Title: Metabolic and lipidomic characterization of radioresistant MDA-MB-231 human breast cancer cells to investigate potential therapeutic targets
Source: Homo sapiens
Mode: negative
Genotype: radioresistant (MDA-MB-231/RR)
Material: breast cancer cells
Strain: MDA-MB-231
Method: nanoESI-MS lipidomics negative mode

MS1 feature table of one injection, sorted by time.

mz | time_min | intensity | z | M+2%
639.8 | 1.52 | 3.6e3 | - | -
1088.8 | 1.52 | 3.6e3 | - | -
806.9 | 1.52 | 6.9e3 | - | -
818.4 | 1.52 | 6.9e3 | - | -
811.4 | 1.52 | 3.2e3 | - | -
589.5 | 1.52 | 2.9e3 | - | -
748.6 | 1.53 | 5.9e3 | - | -
590.2 | 1.53 | 5.8e3 | - | -
558.4 | 1.53 | 4.9e3 | - | -
618.1 | 1.53 | 4.2e3 | - | -
626.5 | 1.53 | 4.0e3 | 1 | -
551.3 | 1.53 | 3.9e3 | - | -
537.8 | 1.53 | 3.5e3 | - | -
772.5 | 1.53 | 3.1e3 | - | -
767.5 | 1.53 | 3.0e3 | - | -
859.6 | 1.53 | 2.9e3 | - | -
1060.6 | 1.53 | 2.9e3 | - | -
833.6 | 1.53 | 5.2e3 | - | -
1062.7 | 1.53 | 3.7e3 | - | -
624.2 | 1.53 | 3.6e3 | - | -
1097.1 | 1.53 | 3.6e3 | - | -
842.5 | 1.53 | 3.3e3 | - | -
1037.5 | 1.53 | 3.2e3 | - | -
819.4 | 1.53 | 5.3e3 | 1 | -
615.1 | 1.53 | 4.7e3 | - | -
1038.6 | 1.53 | 4.2e3 | 1 | -
654.1 | 1.53 | 3.3e3 | - | -
1095.6 | 1.53 | 3.3e3 | 1 | -
1112.2 | 1.53 | 3.1e3 | - | -
863.6 | 1.53 | 5.4e3 | - | -
552.1 | 1.53 | 4.8e3 | - | -
719.6 | 1.53 | 4.4e3 | 1 | -
1070.2 | 1.53 | 3.7e3 | - | -
1087.7 | 1.53 | 3.6e3 | 1 | -
595.2 | 1.53 | 7.0e3 | - | -
611.5 | 1.53 | 5.9e3 | - | -
588.3 | 1.53 | 5.0e3 | - | -
762.0 | 1.53 | 4.1e3 | - | -
750.5 | 1.53 | 3.7e3 | - | -
722.5 | 1.53 | 3.2e3 | - | -
631.6 | 1.53 | 3.2e3 | - | -
1090.1 | 1.53 | 3.0e3 | - | -
1107.9 | 1.53 | 2.9e3 | - | -
747.6 | 1.54 | 6.9e3 | - | -
1038.6 | 1.54 | 4.5e3 | - | -
597.3 | 1.54 | 4.3e3 | - | -
1054.1 | 1.54 | 3.6e3 | - | -
1088.2 | 1.54 | 3.4e3 | - | -
818.8 | 1.54 | 3.4e3 | - | -
536.2 | 1.54 | 6.2e3 | - | -
863.5 | 1.54 | 5.7e3 | 1 | -
809.6 | 1.54 | 5.4e3 | - | -
567.2 | 1.54 | 5.1e3 | - | -
588.0 | 1.54 | 4.6e3 | - | -
749.5 | 1.54 | 3.5e3 | - | -
668.2 | 1.54 | 3.4e3 | - | -
1066.4 | 1.54 | 5.6e3 | - | -
718.7 | 1.54 | 5.5e3 | - | -
556.9 | 1.54 | 4.9e3 | - | -
630.9 | 1.54 | 4.3e3 | - | -
831.2 | 1.54 | 4.0e3 | - | -
716.6 | 1.54 | 3.6e3 | - | -
1085.8 | 1.54 | 3.6e3 | - | -
1096.1 | 1.54 | 3.4e3 | - | -
1072.6 | 1.54 | 2.9e3 | - | -
835.6 | 1.54 | 6.5e3 | 1 | -
612.6 | 1.54 | 6.5e3 | - | -
819.4 | 1.54 | 5.0e3 | - | -
888.5 | 1.54 | 4.3e3 | - | -
806.1 | 1.54 | 4.2e3 | - | -
634.1 | 1.54 | 4.0e3 | - | -
775.6 | 1.54 | 4.0e3 | - | -
1039.0 | 1.54 | 3.5e3 | - | -
764.5 | 1.54 | 3.3e3 | - | -
1066.6 | 1.54 | 5.1e3 | - | -
641.3 | 1.54 | 4.1e3 | - | -
863.8 | 1.54 | 3.3e3 | 1 | -
1030.6 | 1.54 | 3.1e3 | - | -
816.1 | 1.54 | 3.1e3 | 1 | -
833.7 | 1.55 | 5.4e3 | - | -
580.3 | 1.55 | 4.8e3 | - | -
641.9 | 1.55 | 4.6e3 | - | -
579.3 | 1.55 | 3.5e3 | - | -
1090.5 | 1.55 | 3.3e3 | - | -
404.2 | 1.55 | 2.9e3 | - | -
784.1 | 1.55 | 6.3e3 | - | -
536.5 | 1.55 | 5.8e3 | - | -
834.5 | 1.55 | 5.0e3 | - | -
836.5 | 1.55 | 4.1e3 | - | -
1061.5 | 1.55 | 3.8e3 | - | -
883.7 | 1.55 | 3.2e3 | 1 | -
583.0 | 1.55 | 7.0e3 | - | -
580.1 | 1.55 | 6.3e3 | 1 | -
614.1 | 1.55 | 5.4e3 | - | -
550.3 | 1.55 | 5.0e3 | - | -
614.3 | 1.55 | 4.7e3 | - | -
791.5 | 1.55 | 4.6e3 | - | -
1063.5 | 1.55 | 4.4e3 | - | -
601.1 | 1.55 | 4.0e3 | - | -
1043.0 | 1.55 | 3.4e3 | - | -
591.4 | 1.55 | 3.2e3 | - | -
484.2 | 1.55 | 3.1e3 | - | -
553.2 | 1.55 | 2.9e3 | - | -
611.1 | 1.55 | 6.8e3 | - | -
568.2 | 1.55 | 6.6e3 | - | -
535.9 | 1.55 | 5.6e3 | - | -
766.6 | 1.55 | 5.1e3 | - | -
538.4 | 1.55 | 4.2e3 | - | -
830.5 | 1.55 | 3.9e3 | - | -
1061.0 | 1.55 | 3.8e3 | - | -
861.6 | 1.55 | 3.7e3 | - | -
597.9 | 1.55 | 3.6e3 | - | -
605.0 | 1.55 | 3.3e3 | - | -
1082.0 | 1.55 | 3.1e3 | - | -
746.6 | 1.55 | 3.0e3 | - | -
1085.2 | 1.55 | 2.9e3 | - | -
566.5 | 1.56 | 6.4e3 | - | -
792.5 | 1.56 | 4.1e3 | - | -
641.0 | 1.56 | 4.0e3 | - | -
633.8 | 1.56 | 3.4e3 | - | -
1091.4 | 1.56 | 3.2e3 | - | -
1097.1 | 1.56 | 3.0e3 | - | -
655.9 | 1.56 | 3.0e3 | - | -
1036.5 | 1.56 | 2.9e3 | - | -
595.0 | 1.56 | 5.6e3 | - | -
567.0 | 1.56 | 5.0e3 | - | -
560.3 | 1.56 | 4.2e3 | - | -
721.6 | 1.56 | 3.6e3 | - | -
1084.9 | 1.56 | 3.0e3 | - | -
838.3 | 1.56 | 3.0e3 | - | -
747.6 | 1.56 | 7.1e3 | - | -
535.4 | 1.56 | 6.9e3 | - | -
587.4 | 1.56 | 6.7e3 | - | -
596.6 | 1.56 | 4.9e3 | - | -
599.3 | 1.56 | 3.8e3 | - | -
1086.5 | 1.56 | 3.5e3 | 1 | -
1058.3 | 1.56 | 3.1e3 | - | -
1013.8 | 1.56 | 3.0e3 | - | -
1030.8 | 1.56 | 2.9e3 | - | -
835.9 | 1.56 | 4.5e3 | - | -
667.2 | 1.56 | 4.4e3 | - | -
614.8 | 1.56 | 4.1e3 | - | -
1041.6 | 1.56 | 4.0e3 | - | -
1069.7 | 1.56 | 3.4e3 | - | -
617.0 | 1.56 | 5.2e3 | - | -
1087.0 | 1.56 | 5.0e3 | - | -
844.4 | 1.56 | 3.8e3 | - | -
577.1 | 1.56 | 3.5e3 | - | -
1037.5 | 1.56 | 3.3e3 | - | -
511.2 | 1.56 | 3.3e3 | - | -
837.5 | 1.56 | 3.1e3 | - | -
1079.0 | 1.56 | 3.0e3 | 1 | -
778.5 | 1.56 | 2.9e3 | - | -
790.5 | 1.57 | 6.5e3 | - | -
556.9 | 1.57 | 6.1e3 | - | -
582.6 | 1.57 | 5.9e3 | - | -
1067.6 | 1.57 | 5.5e3 | - | -
1066.1 | 1.57 | 5.2e3 | - | -
762.2 | 1.57 | 5.0e3 | - | -
719.6 | 1.57 | 4.6e3 | - | -
606.2 | 1.57 | 4.2e3 | - | -
1043.6 | 1.57 | 3.3e3 | - | -
597.3 | 1.57 | 4.7e3 | - | -
775.6 | 1.57 | 4.6e3 | 1 | -
1038.0 | 1.57 | 4.2e3 | - | -
599.2 | 1.57 | 3.7e3 | - | -
1069.5 | 1.57 | 3.5e3 | - | -
1114.3 | 1.57 | 3.1e3 | - | -
1033.3 | 1.57 | 3.0e3 | - | -
596.4 | 1.57 | 6.1e3 | - | -
593.6 | 1.57 | 5.4e3 | - | -
580.3 | 1.57 | 5.3e3 | - | -
509.1 | 1.57 | 4.6e3 | - | -
1089.3 | 1.57 | 4.6e3 | - | -
551.1 | 1.57 | 4.4e3 | - | -
1086.0 | 1.57 | 3.1e3 | 1 | -
748.6 | 1.57 | 6.7e3 | - | -
558.8 | 1.57 | 6.4e3 | - | -
609.3 | 1.57 | 6.3e3 | - | -
607.0 | 1.57 | 6.1e3 | - | -
784.8 | 1.57 | 5.3e3 | - | -
595.6 | 1.57 | 5.3e3 | - | -
632.2 | 1.57 | 4.9e3 | - | -
618.1 | 1.57 | 4.5e3 | 1 | -
667.4 | 1.57 | 3.7e3 | - | -
659.2 | 1.57 | 3.6e3 | - | -
817.5 | 1.57 | 3.6e3 | - | -
783.3 | 1.57 | 3.1e3 | - | -
576.0 | 1.57 | 5.2e3 | - | -
1039.6 | 1.57 | 3.1e3 | - | -
1054.2 | 1.57 | 3.0e3 | 1 | -
539.0 | 1.58 | 5.4e3 | - | -
836.5 | 1.58 | 4.3e3 | - | -
614.6 | 1.58 | 4.1e3 | - | -
1090.5 | 1.58 | 3.4e3 | - | -
775.3 | 1.58 | 3.4e3 | - | -
561.0 | 1.58 | 6.5e3 | - | -
831.5 | 1.58 | 5.4e3 | - | -
1041.4 | 1.58 | 4.1e3 | - | -
1088.3 | 1.58 | 3.7e3 | - | -
